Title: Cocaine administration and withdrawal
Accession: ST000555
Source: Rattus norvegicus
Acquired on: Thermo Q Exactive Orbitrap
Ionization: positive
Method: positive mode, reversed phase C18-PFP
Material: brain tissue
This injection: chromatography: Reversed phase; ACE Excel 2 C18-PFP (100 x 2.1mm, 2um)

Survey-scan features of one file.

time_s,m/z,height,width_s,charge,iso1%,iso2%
337,669.1,3.9e4,3,-,-,-
337,365.4,3.5e4,4,-,-,-
337,103.2,3.5e4,23,-,-,-
337,606.4,3.5e4,6,-,-,-
337,656.4,3.3e4,5,-,-,-
337,521.6,3.0e4,10,-,-,-
337,218.2,2.6e4,5,-,-,-
337,237.2,2.4e4,25,-,-,-
338,455.5,6.8e4,5,-,-,-
338,191.2,6.3e4,18,-,-,-
338,484.4,3.1e4,5,-,-,-
338,172.2,2.9e4,3,-,-,-
338,438.4,2.9e4,3,-,-,-
338,879.9,2.8e4,5,-,-,-
338,498.3,2.7e4,6,-,-,-
338,443.4,2.4e4,5,-,-,-
338,256.8,6.9e4,6,-,-,-
338,282.4,6.0e4,6,-,-,-
338,439.3,4.0e4,2,1,41,-
338,760.5,3.2e4,8,-,-,-
338,204.1,2.8e4,5,-,-,-
338,413.4,2.6e4,4,-,-,-
338,485.3,2.5e4,5,-,-,-
338,403.4,9.6e4,3,1,31,-
338,397.6,5.7e4,2,-,-,-
339,329.3,6.4e4,5,-,-,-
339,901.7,4.0e4,8,-,-,-
339,385.2,4.0e4,2,-,-,-
339,761.5,3.6e4,3,-,-,-
339,568.4,3.0e4,15,-,-,-
339,299.3,2.9e4,9,-,-,-
339,489.6,2.8e4,6,-,-,-
339,223.2,2.8e4,20,-,-,-
339,592.3,2.7e4,14,-,-,-
339,627.1,2.6e4,7,-,-,-
339,715.2,2.6e4,8,-,-,-
339,620.6,2.5e4,9,-,-,-
339,343.0,1.1e5,3,-,-,-
339,905.7,8.6e4,2,-,-,-
339,563.3,8.0e4,3,-,-,-
